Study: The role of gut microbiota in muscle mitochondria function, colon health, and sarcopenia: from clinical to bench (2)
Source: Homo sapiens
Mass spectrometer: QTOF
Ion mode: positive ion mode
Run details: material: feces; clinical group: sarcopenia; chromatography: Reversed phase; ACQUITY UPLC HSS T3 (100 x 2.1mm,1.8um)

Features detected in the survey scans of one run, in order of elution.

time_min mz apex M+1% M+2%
3.23 289.9 2.9e2 - -
3.24 227.1 1.1e3 - -
3.24 127.1 5.6e2 - -
3.24 223.1 3.7e2 - -
3.25 269.2 9.2e2 - -
3.25 453.2 8.1e2 - -
3.25 97.1 4.9e2 - -
3.25 241.1 3.6e2 - -
3.25 331.2 3.4e2 - -
3.25 125.1 2.9e2 - -
3.26 280.2 7.1e2 - -
3.26 113.0 6.6e2 - -
3.26 359.2 6.0e2 - -
3.26 149.1 5.2e2 - -
3.26 295.2 3.0e2 - -
3.26 211.1 8.1e2 - -
3.26 253.1 6.9e2 - -
3.26 283.1 6.1e2 - -
3.26 281.1 5.1e2 - -
3.27 269.1 6.0e2 - -
3.27 91.1 4.6e2 - -
3.27 130.2 2.9e2 - -
3.28 245.1 8.4e2 - -
3.28 332.2 7.7e2 - -
3.28 81.1 7.1e2 - -
3.28 251.1 6.1e2 - -
3.28 346.2 3.9e2 - -
3.28 373.2 3.1e2 - -
3.31 302.2 4.9e2 - -
3.31 273.1 4.1e2 - -
3.35 279.2 1.1e3 - -
3.35 177.9 5.5e2 - -
3.35 191.0 3.0e2 - -
3.36 81.0 4.1e2 - -
3.36 156.1 1.3e3 - -
3.36 164.1 1.1e3 - -
3.36 210.1 9.9e2 - -
3.36 224.1 8.9e2 - -
3.36 246.1 6.9e2 - -
3.36 71.0 4.1e2 - -
